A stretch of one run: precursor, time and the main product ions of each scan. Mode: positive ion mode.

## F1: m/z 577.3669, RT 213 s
(89.057, 80); (124.080, 22); (133.083, 100); (177.110, 71); (193.052, 22); (221.135, 54); (232.129, 40); (254.147, 17); (265.168, 34); (479.246, 19); (560.330, 17); (568.862, 67); (569.357, 40); (571.334, 70); (571.831, 19); (574.291, 19); (575.313, 18); (575.781, 18)

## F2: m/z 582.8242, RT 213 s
(89.059, 45); (133.084, 82); (144.078, 19); (177.110, 59); (188.102, 16); (199.123, 17); (232.130, 12); (243.151, 34); (254.141, 15); (265.163, 12); (298.162, 13); (571.328, 19); (571.833, 26); (572.336, 24); (579.313, 15); (579.832, 46); (580.340, 15); (582.822, 100)

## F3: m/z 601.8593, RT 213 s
(89.058, 83); (133.084, 71); (177.109, 31); (188.102, 35); (210.114, 14); (221.138, 15); (232.125, 13); (254.143, 13); (274.188, 13); (590.868, 52); (591.380, 29); (591.872, 21); (593.342, 59); (593.840, 36); (594.344, 31); (599.377, 18); (599.882, 16); (601.860, 100)

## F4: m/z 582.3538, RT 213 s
(80.054, 17); (89.059, 72); (90.062, 15); (124.077, 14); (133.085, 100); (155.100, 17); (166.088, 10); (177.110, 65); (199.124, 20); (221.136, 26); (222.139, 12); (243.157, 17); (265.162, 13); (571.332, 33); (571.833, 13); (579.323, 19); (579.839, 34); (580.333, 19)

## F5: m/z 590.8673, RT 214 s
(87.041, 28); (89.058, 86); (102.066, 18); (124.083, 13); (131.062, 14); (133.083, 100); (166.089, 23); (177.111, 46); (188.106, 21); (199.123, 13); (221.139, 43); (232.129, 29); (243.146, 24); (265.165, 23); (276.154, 21); (301.156, 13); (589.316, 93); (590.862, 19)

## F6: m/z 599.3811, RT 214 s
(87.041, 30); (89.058, 82); (90.062, 16); (133.085, 100); (166.088, 29); (177.110, 20); (188.103, 15); (221.134, 29); (240.108, 15); (243.152, 16); (254.142, 21); (276.159, 19); (298.174, 16); (590.858, 31); (593.346, 65); (593.857, 29); (597.307, 35); (599.373, 31)

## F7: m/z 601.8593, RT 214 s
(89.058, 98); (131.072, 18); (133.085, 97); (155.100, 18); (177.112, 19); (232.124, 26); (251.078, 21); (254.144, 23); (295.689, 21); (590.866, 41); (591.372, 44); (591.877, 36); (593.345, 72); (593.844, 24); (594.350, 23); (599.380, 40); (599.884, 36); (601.856, 100)

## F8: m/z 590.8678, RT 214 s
(87.041, 19); (89.058, 63); (133.085, 100); (155.097, 17); (177.110, 51); (188.100, 17); (199.124, 18); (210.112, 16); (221.138, 10); (232.126, 22); (243.146, 24); (254.139, 12); (298.169, 11); (303.080, 10); (582.353, 13); (588.325, 11); (589.311, 53); (590.871, 21)

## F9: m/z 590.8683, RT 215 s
(87.045, 16); (89.059, 90); (102.068, 21); (131.068, 12); (133.083, 100); (159.048, 11); (177.110, 39); (178.113, 11); (188.103, 20); (219.126, 12); (221.138, 16); (241.135, 12); (276.151, 11); (397.241, 11); (512.202, 11); (569.301, 14); (582.367, 17); (589.318, 19)

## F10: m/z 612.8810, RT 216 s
(87.042, 17); (89.058, 82); (91.073, 13); (124.081, 20); (133.085, 85); (134.089, 15); (177.108, 73); (188.099, 18); (221.138, 25); (232.127, 14); (243.150, 13); (254.145, 22); (265.162, 13); (276.154, 18); (326.217, 13); (604.379, 25); (611.332, 100); (612.885, 20)

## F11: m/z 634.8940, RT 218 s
(89.057, 75); (102.069, 21); (124.078, 11); (133.084, 100); (161.117, 12); (177.111, 76); (188.104, 31); (199.123, 15); (221.139, 55); (232.126, 17); (243.151, 14); (254.144, 16); (295.692, 17); (441.285, 16); (626.883, 12); (631.356, 29); (633.343, 80); (634.901, 34)

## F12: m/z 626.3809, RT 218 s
(87.042, 19); (89.058, 49); (124.078, 12); (131.070, 18); (133.084, 71); (155.100, 29); (168.105, 11); (177.112, 90); (199.126, 13); (221.141, 22); (232.136, 14); (247.935, 15); (265.164, 18); (615.361, 9); (623.036, 100); (623.858, 21); (624.027, 19); (624.368, 12)

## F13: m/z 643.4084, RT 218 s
(89.057, 58); (124.089, 12); (131.069, 13); (133.084, 88); (166.090, 16); (177.111, 38); (188.103, 18); (221.141, 29); (265.170, 26); (414.652, 12); (634.894, 65); (635.403, 25); (635.899, 28); (637.377, 38); (637.870, 21); (640.346, 18); (641.833, 15); (643.410, 100)

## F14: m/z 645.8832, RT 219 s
(87.043, 20); (89.058, 48); (124.080, 17); (133.084, 74); (144.075, 16); (146.095, 16); (177.112, 23); (199.123, 10); (232.131, 17); (243.144, 8); (626.395, 10); (635.405, 27); (637.366, 28); (637.868, 21); (643.412, 26); (643.914, 32); (644.012, 13); (645.887, 100)

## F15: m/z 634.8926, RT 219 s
(87.042, 13); (89.058, 100); (133.084, 81); (146.039, 12); (177.112, 51); (210.116, 17); (221.136, 44); (245.138, 21); (265.159, 18); (289.174, 12); (351.231, 14); (570.798, 11); (626.383, 14); (632.363, 15); (632.399, 13); (633.295, 17); (633.338, 52); (633.391, 14)

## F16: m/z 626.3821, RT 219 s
(89.058, 34); (133.083, 31); (177.112, 26); (199.122, 9); (221.138, 8); (243.150, 13); (244.925, 6); (245.932, 6); (265.165, 6); (332.211, 5); (394.974, 7); (478.995, 6); (479.978, 5); (540.999, 11); (622.776, 6); (623.034, 100); (624.030, 20); (624.317, 6)

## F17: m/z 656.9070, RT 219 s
(80.054, 9); (87.042, 24); (89.057, 86); (124.077, 8); (133.084, 100); (175.105, 8); (177.112, 58); (178.127, 11); (210.113, 10); (221.137, 41); (233.131, 8); (244.158, 9); (252.173, 9); (254.138, 23); (295.689, 18); (298.163, 10); (653.370, 8); (655.363, 62)

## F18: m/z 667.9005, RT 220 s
(89.056, 28); (124.083, 15); (133.086, 100); (166.091, 11); (177.110, 47); (188.103, 18); (199.121, 13); (237.081, 12); (295.686, 11); (494.499, 8); (507.006, 10); (648.394, 10); (656.902, 30); (657.916, 9); (659.371, 10); (665.423, 40); (665.913, 25); (667.903, 59)

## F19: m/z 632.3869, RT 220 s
(89.058, 9); (133.085, 15); (183.103, 12); (193.097, 8); (201.109, 100); (221.135, 28); (227.127, 9); (245.139, 19); (289.165, 16); (296.160, 7); (555.498, 8); (597.352, 9); (613.866, 8); (615.355, 15); (616.359, 17); (627.689, 8); (629.179, 8); (632.379, 60)

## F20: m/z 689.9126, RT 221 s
(89.059, 39); (102.068, 11); (133.083, 33); (186.128, 7); (188.103, 11); (221.137, 8); (287.054, 6); (313.195, 6); (397.928, 7); (657.378, 7); (678.916, 22); (679.427, 11); (679.918, 7); (681.396, 10); (682.409, 11); (687.434, 46); (687.931, 39); (689.913, 100)

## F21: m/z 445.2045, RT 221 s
(80.054, 4); (89.056, 9); (102.064, 15); (107.069, 8); (111.073, 4); (131.069, 6); (133.085, 27); (177.114, 8); (180.063, 5); (181.083, 4); (199.123, 6); (221.140, 4); (224.130, 4); (265.165, 5); (275.107, 7); (387.197, 5); (406.662, 6); (445.204, 100)

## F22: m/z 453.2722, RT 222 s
(89.058, 39); (111.070, 5); (131.070, 4); (133.083, 16); (133.124, 4); (168.107, 8); (169.146, 5); (177.112, 8); (197.113, 5); (215.127, 100); (216.129, 6); (249.094, 4); (259.154, 10); (277.809, 5); (303.181, 5); (347.210, 7); (435.254, 24); (436.250, 5)

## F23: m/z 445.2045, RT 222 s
(89.058, 23); (95.084, 4); (131.085, 4); (133.088, 17); (135.113, 6); (155.078, 3); (175.097, 3); (177.113, 8); (205.011, 3); (244.152, 3); (275.117, 4); (283.070, 4); (305.127, 4); (339.270, 4); (347.902, 3); (359.422, 5); (364.129, 3); (445.206, 100)

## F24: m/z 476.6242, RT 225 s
(87.043, 11); (89.058, 49); (131.069, 14); (133.084, 100); (134.087, 11); (142.068, 8); (146.033, 8); (146.092, 24); (155.097, 35); (177.110, 55); (179.119, 9); (199.124, 25); (216.012, 9); (221.137, 32); (243.147, 11); (261.138, 8); (315.033, 13); (424.777, 8)

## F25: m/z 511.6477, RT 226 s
(89.058, 16); (124.079, 3); (125.094, 7); (133.085, 15); (144.073, 3); (146.092, 4); (177.111, 10); (210.117, 4); (215.127, 100); (216.130, 3); (221.140, 4); (232.126, 3); (254.144, 3); (259.150, 15); (303.179, 9); (479.286, 23); (497.302, 19); (498.298, 4)

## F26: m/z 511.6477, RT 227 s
(80.052, 12); (89.058, 43); (124.082, 8); (133.084, 25); (144.072, 11); (146.091, 9); (164.104, 9); (166.088, 9); (177.109, 29); (188.100, 12); (197.118, 9); (215.127, 100); (221.140, 17); (259.156, 21); (303.181, 13); (391.236, 8); (479.283, 21); (497.298, 22)

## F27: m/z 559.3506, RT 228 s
(89.059, 3); (125.093, 4); (133.084, 7); (177.110, 3); (197.114, 5); (215.126, 100); (216.128, 11); (259.152, 10); (260.153, 2); (303.181, 12); (347.205, 5); (391.229, 4); (523.264, 2); (523.311, 16); (524.315, 5); (541.324, 21); (542.326, 4); (559.353, 13)

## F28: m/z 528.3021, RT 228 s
(89.059, 75); (133.084, 78); (146.095, 22); (155.094, 11); (166.092, 12); (177.113, 27); (185.116, 30); (195.092, 18); (210.115, 16); (215.126, 100); (216.119, 12); (221.139, 29); (243.147, 15); (259.154, 20); (309.171, 12); (525.958, 13); (526.290, 13); (528.294, 52)

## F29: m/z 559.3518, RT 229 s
(89.058, 7); (125.094, 6); (133.085, 4); (177.109, 4); (197.112, 5); (215.127, 100); (216.129, 10); (241.142, 2); (259.153, 12); (260.156, 3); (303.180, 8); (304.181, 4); (347.206, 6); (523.314, 21); (524.311, 4); (541.321, 20); (542.324, 3); (559.351, 11)

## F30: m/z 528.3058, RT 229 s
(87.041, 38); (89.058, 100); (124.079, 33); (133.085, 60); (155.099, 26); (166.092, 15); (177.114, 47); (185.120, 12); (199.124, 21); (215.127, 83); (216.128, 26); (221.139, 29); (223.126, 12); (265.162, 15); (271.135, 12); (328.861, 13); (525.293, 20); (528.300, 26)

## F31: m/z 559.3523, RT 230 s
(89.057, 9); (125.095, 3); (133.085, 10); (177.110, 4); (197.117, 3); (215.127, 100); (216.131, 10); (241.143, 2); (259.154, 13); (303.179, 10); (347.205, 7); (523.315, 13); (524.315, 6); (541.320, 17); (542.324, 5); (557.315, 4); (557.651, 3); (559.349, 16)

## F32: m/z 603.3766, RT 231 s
(89.058, 7); (125.094, 4); (133.083, 9); (177.112, 5); (197.116, 6); (215.126, 100); (216.127, 6); (259.154, 18); (303.178, 9); (347.206, 4); (391.228, 3); (435.260, 3); (523.311, 2); (567.336, 9); (568.337, 5); (585.349, 16); (586.356, 5); (603.378, 20)

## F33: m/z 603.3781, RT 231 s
(89.059, 6); (125.093, 3); (133.085, 8); (189.110, 2); (197.117, 6); (215.127, 100); (216.130, 11); (241.143, 3); (259.152, 18); (303.176, 14); (347.204, 6); (391.228, 3); (435.256, 3); (567.339, 14); (568.335, 3); (585.350, 18); (586.360, 4); (603.376, 19)

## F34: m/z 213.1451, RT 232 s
(102.966, 8); (105.030, 8); (125.987, 17); (126.988, 7); (131.919, 9); (144.001, 8); (161.967, 10); (167.139, 12); (195.122, 20); (199.119, 8); (213.142, 100)

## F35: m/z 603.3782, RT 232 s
(89.058, 4); (125.095, 4); (133.085, 8); (177.110, 3); (197.115, 3); (215.127, 100); (216.130, 10); (241.141, 3); (259.154, 14); (260.154, 3); (303.181, 14); (347.203, 7); (391.230, 4); (567.338, 12); (568.342, 3); (585.348, 15); (586.351, 8); (603.381, 19)

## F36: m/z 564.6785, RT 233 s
(80.053, 16); (89.058, 100); (90.063, 20); (124.080, 52); (133.084, 66); (146.095, 12); (155.099, 22); (166.090, 28); (177.109, 62); (188.103, 20); (199.123, 32); (210.111, 14); (221.141, 51); (235.791, 23); (243.150, 30); (265.158, 24); (542.648, 11); (561.322, 11)

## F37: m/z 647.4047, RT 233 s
(89.058, 8); (125.098, 3); (133.084, 6); (177.112, 4); (197.117, 7); (215.126, 100); (216.128, 9); (241.139, 5); (259.153, 10); (260.159, 2); (303.180, 8); (347.203, 5); (611.365, 12); (612.376, 5); (629.371, 9); (630.377, 4); (647.405, 18)

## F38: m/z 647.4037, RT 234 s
(89.058, 12); (133.085, 12); (177.113, 2); (197.116, 4); (215.127, 100); (216.129, 16); (241.143, 5); (259.154, 19); (260.160, 3); (303.179, 17); (304.184, 2); (347.206, 5); (391.229, 2); (463.254, 2); (611.367, 7); (629.374, 12); (630.381, 4); (647.401, 25)

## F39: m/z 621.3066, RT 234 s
(212.913, 15); (228.911, 13); (245.938, 24); (247.932, 16); (269.933, 14); (274.931, 16); (289.945, 18); (331.954, 17); (333.951, 17); (351.961, 16); (393.968, 33); (413.978, 18); (455.986, 21); (475.992, 39); (477.987, 26); (540.004, 52); (558.016, 16); (621.308, 100)

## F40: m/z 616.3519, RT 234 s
(89.059, 28); (102.066, 10); (133.083, 23); (144.075, 14); (166.088, 15); (177.111, 12); (215.125, 100); (216.128, 11); (260.153, 10); (274.931, 15); (279.142, 12); (333.186, 11); (393.972, 19); (441.266, 11); (563.303, 15); (604.057, 14); (609.364, 11); (616.348, 70)

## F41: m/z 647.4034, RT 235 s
(89.058, 8); (125.093, 2); (133.084, 12); (177.112, 3); (197.116, 6); (215.127, 100); (216.129, 8); (241.145, 2); (259.152, 19); (260.156, 3); (303.179, 16); (304.179, 2); (347.207, 5); (611.369, 9); (629.373, 10); (630.364, 2); (647.404, 24)

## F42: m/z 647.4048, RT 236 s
(89.058, 11); (107.070, 3); (133.083, 13); (177.107, 4); (197.120, 7); (215.126, 100); (216.128, 18); (217.132, 4); (241.140, 3); (259.154, 24); (303.180, 17); (347.202, 7); (611.362, 14); (612.364, 5); (629.373, 22); (630.394, 4); (645.362, 4); (647.401, 21)

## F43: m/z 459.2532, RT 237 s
(80.056, 5); (89.058, 5); (102.067, 9); (115.072, 4); (133.086, 7); (155.103, 4); (177.118, 7); (195.125, 6); (199.137, 4); (200.135, 5); (282.193, 6); (290.066, 4); (307.175, 4); (327.219, 5); (400.161, 4); (410.833, 4); (413.785, 5); (459.257, 100)

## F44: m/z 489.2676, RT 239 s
(89.057, 14); (103.036, 7); (115.072, 6); (125.072, 7); (133.084, 14); (164.102, 7); (177.110, 7); (197.036, 5); (254.148, 5); (257.126, 5); (261.065, 5); (266.172, 5); (341.149, 7); (345.139, 5); (389.448, 7); (434.243, 5); (442.210, 5); (489.267, 100)

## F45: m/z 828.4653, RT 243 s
(175.111, 4); (257.113, 4); (259.155, 8); (277.180, 4); (306.134, 4); (349.210, 5); (509.013, 5); (549.316, 4); (639.347, 5); (649.716, 5); (684.346, 5); (753.728, 5); (766.659, 5); (824.483, 7); (824.525, 6); (825.545, 5); (826.515, 5); (828.463, 100)

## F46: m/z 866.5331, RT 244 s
(89.058, 6); (133.085, 11); (171.101, 7); (215.127, 100); (216.145, 6); (221.143, 6); (242.162, 6); (265.145, 5); (303.180, 15); (329.205, 6); (391.235, 8); (471.860, 6); (563.116, 5); (775.395, 5); (831.488, 5); (840.417, 5); (849.495, 6); (866.542, 61)

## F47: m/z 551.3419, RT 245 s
(89.057, 16); (109.102, 8); (114.065, 4); (137.096, 5); (156.916, 5); (173.119, 5); (175.092, 5); (183.138, 11); (199.132, 100); (200.134, 8); (265.164, 4); (314.941, 4); (317.989, 5); (331.210, 7); (447.220, 5); (548.315, 43); (549.270, 6); (549.316, 14)

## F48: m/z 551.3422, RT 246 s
(124.081, 7); (149.099, 4); (177.113, 3); (182.096, 5); (199.131, 100); (200.135, 12); (232.131, 4); (243.165, 4); (261.181, 4); (300.175, 3); (303.147, 4); (483.400, 5); (498.064, 3); (510.303, 3); (548.270, 8); (548.312, 46); (549.276, 4); (549.316, 8)

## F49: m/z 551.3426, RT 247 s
(80.054, 7); (174.889, 5); (198.809, 4); (199.132, 100); (200.141, 5); (211.115, 4); (217.118, 4); (219.115, 4); (243.156, 8); (271.111, 4); (443.260, 4); (478.994, 4); (480.001, 4); (524.240, 4); (547.082, 4); (548.172, 4); (548.311, 24); (549.301, 10)

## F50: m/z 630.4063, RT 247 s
(89.057, 3); (103.037, 3); (175.097, 4); (177.108, 5); (199.132, 100); (200.135, 11); (229.146, 3); (243.155, 6); (265.164, 3); (318.162, 3); (507.325, 4); (539.813, 3); (569.008, 3); (595.378, 10); (596.368, 9); (627.352, 4); (628.382, 3); (630.405, 92)

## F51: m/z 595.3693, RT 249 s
(89.057, 4); (109.100, 5); (125.081, 4); (180.103, 5); (199.132, 100); (200.136, 26); (244.169, 4); (276.155, 4); (287.186, 8); (296.198, 4); (379.669, 5); (405.990, 4); (467.225, 4); (471.703, 4); (591.337, 4); (592.336, 32); (593.300, 5); (593.343, 11)

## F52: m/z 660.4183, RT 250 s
(89.056, 11); (121.102, 8); (124.080, 10); (149.101, 8); (177.111, 9); (199.129, 20); (229.141, 100); (312.706, 8); (317.194, 17); (318.205, 10); (319.960, 9); (339.208, 9); (373.180, 8); (407.112, 9); (553.292, 8); (581.369, 9); (643.400, 18); (660.427, 60)

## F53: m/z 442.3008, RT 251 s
(89.060, 3); (143.105, 100); (144.108, 6); (161.923, 4); (164.105, 3); (177.105, 3); (233.173, 2); (239.155, 3); (258.008, 2); (275.181, 4); (276.841, 3); (320.154, 3); (338.070, 3); (391.294, 3); (425.273, 19); (425.323, 3); (426.275, 3); (442.304, 18)

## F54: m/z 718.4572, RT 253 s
(90.061, 5); (109.102, 4); (133.082, 10); (177.113, 6); (196.139, 6); (199.131, 100); (200.133, 6); (221.139, 10); (229.142, 6); (265.164, 5); (311.159, 5); (331.210, 8); (497.271, 5); (500.493, 5); (537.237, 4); (683.432, 6); (716.873, 4); (718.464, 68)

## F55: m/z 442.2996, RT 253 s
(89.058, 9); (93.069, 3); (113.110, 3); (115.037, 4); (115.073, 3); (141.070, 3); (143.069, 3); (143.105, 100); (144.108, 17); (166.087, 5); (246.022, 4); (288.885, 4); (322.088, 3); (401.142, 4); (425.273, 29); (426.287, 6); (440.249, 3); (442.306, 15)

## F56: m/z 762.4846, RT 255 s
(113.055, 8); (133.083, 17); (177.112, 20); (199.132, 100); (229.135, 11); (243.152, 8); (344.139, 10); (395.020, 7); (439.259, 9); (507.319, 10); (575.221, 12); (592.840, 9); (641.466, 11); (643.038, 9); (727.440, 10); (728.371, 8); (735.193, 10); (762.485, 86)

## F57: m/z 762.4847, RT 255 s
(133.083, 26); (199.132, 100); (200.141, 11); (215.123, 12); (229.137, 8); (243.167, 9); (322.156, 8); (327.080, 9); (365.142, 10); (388.288, 9); (483.392, 10); (585.639, 9); (602.125, 9); (635.396, 9); (723.032, 9); (756.979, 9); (759.448, 13); (762.488, 100)

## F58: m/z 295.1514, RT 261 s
(95.084, 8); (109.094, 7); (151.147, 8); (153.125, 9); (162.039, 6); (174.102, 6); (181.011, 5); (197.075, 9); (205.080, 5); (217.130, 7); (222.943, 6); (235.132, 17); (236.137, 7); (274.039, 6); (277.007, 10); (279.915, 12); (295.153, 100)

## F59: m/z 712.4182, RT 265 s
(107.968, 5); (143.107, 7); (179.103, 6); (261.052, 6); (269.087, 5); (367.171, 8); (369.286, 6); (392.995, 6); (397.244, 5); (460.918, 5); (483.245, 5); (619.404, 5); (625.005, 6); (682.786, 6); (684.026, 6); (703.357, 5); (709.851, 7); (712.414, 100)

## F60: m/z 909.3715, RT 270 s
(134.067, 9); (134.082, 9); (193.046, 9); (237.078, 11); (255.980, 10); (325.178, 10); (349.201, 11); (385.090, 14); (386.096, 12); (430.156, 10); (472.132, 11); (507.159, 9); (537.130, 8); (602.443, 10); (658.829, 11); (692.900, 9); (905.433, 15); (909.369, 100)

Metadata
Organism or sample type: Homo sapiens
Acquired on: maXis
Study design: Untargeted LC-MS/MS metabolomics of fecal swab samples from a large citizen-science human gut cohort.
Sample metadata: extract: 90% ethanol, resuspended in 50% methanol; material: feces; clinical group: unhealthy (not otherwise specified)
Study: AmericanGut3K dataset
Tags: Fecal
MassIVE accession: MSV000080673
